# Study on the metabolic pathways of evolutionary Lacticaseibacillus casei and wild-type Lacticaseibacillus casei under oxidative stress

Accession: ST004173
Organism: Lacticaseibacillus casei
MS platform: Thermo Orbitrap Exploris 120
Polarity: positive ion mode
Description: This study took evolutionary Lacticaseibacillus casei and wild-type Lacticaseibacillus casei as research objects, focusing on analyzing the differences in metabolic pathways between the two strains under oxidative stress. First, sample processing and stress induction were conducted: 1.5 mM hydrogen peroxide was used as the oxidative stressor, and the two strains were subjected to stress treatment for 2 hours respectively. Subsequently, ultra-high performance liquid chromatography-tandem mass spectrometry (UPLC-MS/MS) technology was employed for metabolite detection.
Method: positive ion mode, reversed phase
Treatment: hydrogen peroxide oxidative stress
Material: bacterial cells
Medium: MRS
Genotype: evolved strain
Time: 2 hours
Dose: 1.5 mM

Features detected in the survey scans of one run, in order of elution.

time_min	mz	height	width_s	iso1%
3.23	496.7470	2.1e6	2	69
3.23	558.2914	2.0e6	2	-
3.23	679.3774	1.9e6	2	-
3.24	308.6869	1.0e7	2	31
3.24	635.3043	5.4e6	2	-
3.24	235.6705	2.1e6	2	-
3.24	171.1128	1.3e7	2	10
3.24	387.2239	4.5e6	5	-
3.24	886.4151	3.6e6	2	48
3.24	610.2398	3.3e6	2	-
3.24	274.6908	2.9e6	4	-
3.24	555.3134	2.1e6	2	-
3.25	443.7114	1.2e7	2	45
3.25	571.3090	9.4e6	2	30
3.25	337.1977	3.3e6	2	29
3.25	535.7673	3.1e6	3	36
3.25	681.3579	2.8e6	2	-
3.25	478.7193	2.5e6	2	-
3.25	449.7589	2.3e6	3	-
3.25	591.3018	4.8e6	2	54
3.25	543.2800	4.7e6	2	-
3.25	811.8934	4.5e6	2	57
3.25	310.1497	4.5e6	4	-
3.25	470.2248	3.8e6	2	24
3.25	292.1391	3.7e6	4	-
3.25	322.1761	3.7e6	2	-
3.25	290.1892	3.6e6	2	56
3.25	346.2337	2.6e6	2	-
3.25	636.3035	2.4e6	3	-
3.25	286.1589	2.3e6	2	-
3.25	849.3769	2.1e6	3	-
3.25	712.8369	2.0e6	3	57
3.25	592.7840	2.0e6	3	-
3.25	556.3103	1.9e6	3	-
3.25	305.1571	9.8e6	2	19
3.25	561.7993	6.3e6	2	77
3.25	352.1504	4.4e6	3	-
3.25	424.6927	4.3e6	2	51
3.25	316.1867	3.9e6	4	-
3.25	513.7885	3.0e6	2	79
3.25	835.0758	2.6e6	3	-
3.25	851.4077	2.5e6	2	79
3.25	552.7498	2.4e6	1	51
3.25	409.1715	2.1e6	3	-
3.25	554.2462	2.0e6	2	-
3.25	750.3621	2.0e6	4	91
3.26	360.2230	1.0e7	3	13
3.26	316.2119	6.5e6	2	-
3.26	848.7501	5.1e6	3	123
3.26	388.2541	3.8e6	4	-
3.26	808.4179	2.9e6	2	59
3.26	333.1599	2.8e6	2	-
3.26	883.7603	2.6e6	3	133
3.26	525.3036	2.5e6	1	-
3.26	814.3958	2.4e6	3	-
3.26	382.1612	2.3e6	3	-
3.26	403.2187	2.1e6	7	-
3.26	407.1925	2.0e6	3	-
3.26	365.1786	1.9e6	4	-
3.26	660.2974	1.9e6	2	-
3.26	330.1661	9.1e6	2	16
3.26	774.3626	8.2e6	2	57
3.26	468.7437	7.3e6	2	45
3.26	418.2192	3.8e6	4	-
3.26	114.0914	3.8e6	2	-
3.26	665.3140	3.6e6	2	56
3.26	294.1449	3.5e6	2	-
3.26	295.1653	3.1e6	2	-
3.26	775.7137	3.0e6	3	79
3.26	197.1284	2.4e6	2	-
3.26	237.6497	2.4e6	2	-
3.26	322.6664	2.3e6	2	-
3.26	373.2810	2.1e6	4	-
3.26	659.2882	2.0e6	2	72
3.27	846.8804	1.0e7	2	93
3.27	281.1133	7.5e6	2	-
3.27	642.3098	6.3e6	2	38
3.27	373.2084	2.6e6	3	-
3.27	261.1233	9.1e6	2	14
3.27	598.3200	7.1e6	2	33
3.27	669.0051	5.6e6	3	126
3.27	433.7403	3.9e6	2	45
3.27	417.2345	3.5e6	6	-
3.27	782.8654	3.1e6	3	-
3.27	321.6583	3.0e6	2	-
3.27	756.8757	2.9e6	2	86
3.27	515.2831	2.4e6	4	-
3.27	504.2438	2.4e6	1	48
3.27	415.2184	2.2e6	5	-
3.27	682.3209	2.2e6	3	87
3.28	500.2409	8.3e6	2	53
3.28	229.1183	7.9e6	2	-
3.28	289.6463	6.2e6	2	29
3.28	385.7297	5.0e6	2	42
3.28	721.6949	4.3e6	3	122
3.28	842.9006	3.7e6	2	102
3.28	338.1350	3.2e6	3	-
3.28	399.2360	2.8e6	2	-
3.28	769.7179	2.7e6	4	210
3.28	568.3095	2.6e6	2	-
3.28	211.1076	2.0e6	2	-
3.28	474.2562	9.5e6	2	19
3.28	824.4112	9.0e6	3	129
3.28	602.3093	5.4e6	1	115
3.28	623.7886	3.8e6	3	69
3.28	227.1390	3.3e6	2	-
3.28	342.2123	3.0e6	3	-
3.28	314.1810	2.8e6	2	-
3.28	525.2906	2.7e6	2	66
3.28	353.1641	2.7e6	2	-
3.28	204.1230	2.5e6	2	-
3.28	297.1545	2.3e6	2	-
3.29	673.3523	8.4e6	2	-
3.29	835.4331	3.1e6	3	54
3.29	637.3232	3.1e6	3	126
3.29	596.3403	2.9e6	2	-
3.29	191.6260	2.6e6	5	-
3.29	783.3655	2.2e6	3	-
3.29	663.3406	2.1e6	3	93
3.29	366.2083	1.4e7	2	39
3.29	187.1441	1.4e7	3	21
3.29	778.4134	6.8e6	2	39
3.29	265.1545	5.4e6	2	16
3.29	553.3024	2.6e6	1	-
3.29	667.8402	2.1e6	3	90
3.30	639.3281	1.3e7	2	76
3.30	440.2322	1.3e7	2	50
3.30	879.4586	8.5e6	2	61
3.30	874.4538	6.1e6	3	108
3.30	332.2181	4.8e6	2	-
3.30	389.7083	3.6e6	2	47
3.30	385.2446	2.8e6	3	-
3.30	514.2566	2.6e6	2	44
3.30	854.8773	2.6e6	2	93
3.30	470.2974	2.3e6	3	-
3.30	368.7030	2.0e6	2	57
3.30	316.2231	1.0e7	2	18
3.30	345.2133	9.8e6	3	16
3.30	551.7804	9.1e6	3	54
3.30	669.3584	9.0e6	2	36
3.30	496.2648	6.7e6	3	54
3.30	306.6713	6.4e6	2	30
3.30	630.3273	6.0e6	3	34
3.30	453.1617	4.1e6	2	-
3.30	440.2506	3.5e6	3	-
3.30	475.2391	2.7e6	2	-
3.30	594.3257	2.5e6	2	-
3.30	624.3364	2.4e6	3	41
3.30	325.7154	2.2e6	2	-
3.30	588.2709	2.0e6	3	-
3.31	553.8030	9.8e6	2	69
3.31	384.2226	6.4e6	3	20
3.31	803.9082	5.2e6	2	83
3.31	740.3954	4.6e6	2	36
3.31	450.2446	4.3e6	3	18
3.31	685.3863	4.3e6	3	36
3.31	292.6921	3.5e6	2	21
3.31	549.7993	3.3e6	2	88
3.31	352.1865	3.3e6	2	-
3.31	389.1785	2.9e6	2	-
3.31	499.2586	2.8e6	3	46
3.31	391.1973	2.3e6	4	-
3.31	653.8605	2.2e6	1	-
3.31	415.2556	2.1e6	3	-
3.31	743.3561	2.1e6	2	-
3.31	442.2661	1.5e7	3	21
3.31	295.1289	1.2e7	2	16
3.31	367.1966	9.1e6	2	16
3.31	201.1471	4.8e6	5	19
3.31	412.2530	4.6e6	3	-
3.31	719.8498	4.4e6	2	62
3.31	724.3147	2.6e6	2	-
3.31	383.1925	2.6e6	2	-
3.31	669.3214	2.6e6	2	95
3.31	564.2982	2.4e6	2	91
3.31	452.2130	2.3e6	2	49
3.31	838.8830	8.1e6	2	82
3.31	864.4585	6.6e6	2	48
3.31	330.2125	3.2e6	2	-
3.31	383.2290	3.0e6	3	-
3.31	652.8334	2.7e6	2	77
3.32	432.7324	1.3e7	2	42
3.32	553.2846	8.4e6	2	-
3.32	588.8043	5.5e6	2	58
3.32	144.0808	4.5e6	2	-
3.32	161.1074	3.3e6	2	-
3.32	454.2659	3.3e6	2	-
3.32	401.2396	2.6e6	4	-
3.32	553.7795	2.5e6	3	-
3.32	292.1293	2.5e6	2	-
3.32	427.2207	2.0e6	2	-
3.32	449.2396	6.2e6	2	-
3.32	253.1646	5.0e6	2	-
3.32	610.3247	2.2e6	3	101
3.32	300.1555	2.2e6	2	-
3.32	795.9113	2.0e6	2	79
3.33	626.3514	6.4e6	2	37
3.33	293.1476	5.9e6	2	33
3.33	235.1076	3.4e6	2	-
3.33	298.2225	2.4e6	2	-
3.33	342.1898	1.4e7	2	40
3.33	682.3706	9.2e6	2	87
3.33	394.7108	9.1e6	2	47
3.33	326.2074	7.4e6	3	14
3.33	548.7486	6.8e6	2	69
3.33	326.1710	3.9e6	2	-
3.33	237.1232	3.8e6	2	-
3.33	432.2803	3.0e6	4	-
3.33	812.4170	2.9e6	2	46
3.33	287.1609	2.4e6	3	-
3.33	366.2008	2.2e6	3	-
3.33	409.2045	2.0e6	3	-
3.34	404.2489	9.7e6	3	21
3.34	584.2832	3.1e6	3	55
3.34	293.1654	2.7e6	2	-
3.34	823.7390	2.5e6	3	169
3.34	741.3810	2.4e6	3	-
3.34	736.8557	2.3e6	2	76
3.34	779.8596	2.0e6	3	95
3.34	529.2982	1.5e7	2	24
3.34	262.1186	1.2e7	2	14
3.34	785.8789	5.4e6	2	90
3.34	580.2726	5.1e6	3	-
3.34	284.1857	4.0e6	2	49
3.34	425.7749	2.0e6	2	-
3.35	857.0896	8.7e6	2	140
3.35	300.1997	8.0e6	2	41
3.35	659.3247	2.1e6	2	65
3.35	781.9184	1.5e7	2	94
3.35	746.3549	1.5e7	2	40
3.35	349.1833	1.0e7	2	19
3.35	511.2880	7.1e6	2	28
3.35	373.6807	6.2e6	2	40
3.35	295.1653	4.5e6	2	21
3.35	672.8258	3.8e6	2	73
3.35	753.4072	3.8e6	2	67
3.35	292.1920	3.0e6	4	-
3.35	541.2983	2.8e6	2	-
3.35	388.2539	2.7e6	2	-
3.35	846.8787	2.2e6	2	94
3.35	478.9280	2.1e6	2	87
3.35	597.8101	2.1e6	2	70
3.36	739.8496	1.2e7	3	98
3.36	634.2833	7.2e6	2	31
3.36	553.3345	6.3e6	2	26
3.36	436.2294	3.2e6	3	52
3.36	608.3409	2.8e6	2	-
3.36	980.7946	2.5e6	2	-
3.36	292.4430	2.4e6	3	-
3.36	306.1448	2.3e6	2	-
3.36	417.1937	2.1e6	2	34
3.36	728.8579	2.1e6	3	77
3.36	871.4567	2.0e6	2	65
3.36	525.3033	7.3e6	2	27
3.36	277.1708	4.7e6	2	30
3.36	836.9380	4.5e6	3	105
3.36	204.1362	3.8e6	7	-
3.36	276.1343	2.9e6	2	-
3.36	490.7564	2.8e6	3	48
3.36	559.3097	2.7e6	2	-
3.37	294.8610	1.3e7	2	48
3.37	640.8102	8.4e6	2	60
3.37	771.8632	3.1e6	3	51
3.37	445.1929	2.1e6	4	-
3.37	227.1754	1.5e7	11	14
3.37	525.2674	1.3e7	2	27
3.37	278.1604	4.9e6	2	22
3.37	435.2250	3.6e6	3	-
3.37	922.4327	2.2e6	3	-
3.38	318.2024	1.2e7	6	18
3.38	557.3301	1.1e7	2	27
3.38	555.2452	1.0e7	4	32
3.38	474.2272	8.0e6	2	63
3.38	947.4479	6.5e6	2	57
3.38	403.2550	5.6e6	2	-
3.38	493.2324	5.5e6	2	22
3.38	600.3357	5.4e6	3	29
3.38	488.2707	4.8e6	4	26
3.38	417.2345	3.5e6	6	-
3.38	407.2393	3.4e6	3	-
3.38	441.7879	3.3e6	2	51
3.38	577.3002	2.9e6	4	68
3.38	552.2632	2.8e6	2	-
3.38	500.3084	2.7e6	2	-
3.38	723.4043	2.6e6	2	-
3.38	551.7617	2.4e6	2	-
3.38	392.2181	2.0e6	2	-
3.38	698.4091	1.9e6	3	-
3.38	580.7646	7.2e6	2	55
3.38	524.7751	4.6e6	2	-
3.38	358.2073	4.6e6	2	-
3.38	913.9346	2.8e6	3	109
3.38	680.3121	2.7e6	2	87
3.38	320.1893	2.2e6	2	-
3.38	796.3825	2.2e6	2	37
3.38	454.2660	2.2e6	3	-
3.38	874.9324	2.0e6	2	45
3.38	807.4370	5.1e6	2	37
3.38	560.2926	3.4e6	3	51
3.38	639.3718	2.9e6	2	33
3.38	752.8931	2.8e6	2	-
3.39	229.1546	1.3e7	2	14
3.39	433.2046	8.6e6	2	21
3.39	265.1545	7.9e6	2	14
3.39	404.2221	5.4e6	2	46
3.39	780.4256	5.4e6	2	46
3.39	541.2618	4.6e6	2	58
3.39	280.1855	4.4e6	2	-
3.39	735.3309	4.4e6	3	37
3.39	372.1767	3.0e6	2	-
3.39	728.3944	3.0e6	3	42
3.39	638.3153	2.9e6	3	38
3.39	386.6955	2.9e6	2	42
3.39	346.1973	8.8e6	6	17
3.39	684.3561	7.7e6	2	35
3.39	547.2978	6.8e6	3	34
3.39	334.1757	3.3e6	6	-
3.39	547.2525	3.0e6	2	26
3.39	380.2179	2.8e6	2	23
3.39	537.3036	2.6e6	2	-
3.39	772.3885	2.6e6	3	-
3.39	357.1769	2.5e6	2	-
3.39	536.2586	2.0e6	2	53
3.40	775.3679	1.0e7	3	85
3.40	217.0971	8.5e6	2	16
3.40	594.2835	7.6e6	4	32
3.40	501.2191	5.9e6	2	27
3.40	374.2384	5.2e6	2	21
3.40	539.3189	3.3e6	2	26
3.40	879.9379	2.8e6	3	115
3.40	448.2752	1.2e7	4	19
3.40	360.2125	8.9e6	5	19
3.40	722.3181	7.6e6	2	47
3.40	477.2708	5.0e6	2	27
3.40	445.2245	4.6e6	2	47
3.40	407.7316	4.3e6	3	-
3.40	890.4409	3.6e6	4	26
3.40	403.2190	2.9e6	4	-
3.40	476.3067	2.7e6	3	-
3.40	599.3905	2.5e6	2	43
3.40	479.2973	2.4e6	2	-
3.40	430.2653	2.4e6	5	-
3.40	671.3437	2.1e6	2	113
3.40	467.2136	2.1e6	2	-
3.41	628.3305	1.1e7	3	24
3.41	757.3681	8.4e6	2	86
3.41	225.1233	1.9e6	6	-
3.41	395.2273	1.9e6	3	-
3.41	642.3461	9.9e6	2	29
3.41	731.8880	2.5e6	2	52
3.41	633.3255	2.3e6	2	34
3.41	481.2282	2.0e6	2	-
3.42	667.3778	8.9e6	2	33
3.42	243.1338	7.4e6	3	17
3.42	552.2535	6.6e6	2	53
3.42	263.1026	5.3e6	2	16
3.42	320.1605	4.8e6	2	-
3.42	496.7745	4.5e6	2	58
3.42	771.3894	4.2e6	3	-
3.42	692.3250	4.2e6	2	43
3.42	856.4422	3.7e6	3	46
3.42	336.1916	3.0e6	2	-
3.42	569.2937	2.6e6	2	-
3.42	658.6880	2.1e6	2	-
3.42	428.7240	2.0e6	2	47
3.42	755.4652	2.0e6	1	-
3.42	455.2139	1.4e7	2	23
3.42	610.3562	1.3e7	2	33
3.42	729.3428	6.4e6	2	65
3.42	314.2173	6.3e6	2	15
3.42	297.1906	5.8e6	2	14
3.42	432.2802	5.0e6	2	19
3.42	487.2396	4.1e6	2	29
3.42	597.2880	3.7e6	2	33
3.42	964.4689	3.7e6	2	97
3.42	546.2943	3.5e6	2	-
3.42	342.2492	3.5e6	2	-
3.42	716.8809	2.7e6	2	84
3.42	810.4079	2.5e6	2	77
3.42	813.4368	2.4e6	2	-
3.42	743.3937	2.1e6	2	-
3.43	853.4127	1.1e7	2	88
3.43	529.2983	8.3e6	3	27
3.43	302.1499	4.5e6	2	-
3.43	244.6574	3.7e6	3	-
3.43	594.7891	2.9e6	2	-
3.43	674.3504	2.6e6	3	-
3.43	448.2302	2.4e6	2	55
3.43	330.2387	1.1e7	3	18
3.43	492.2086	8.3e6	2	25
3.43	657.3570	4.7e6	3	62
3.43	278.1855	4.4e6	2	37
3.43	277.1182	3.7e6	2	-
3.43	700.8321	2.1e6	2	44
3.44	307.6790	6.7e6	2	38
3.44	358.1609	6.4e6	3	14
3.44	427.2187	2.8e6	2	-
3.44	564.6162	2.7e6	2	104
3.44	451.2199	2.2e6	3	-
3.44	100.0757	1.2e7	20	-
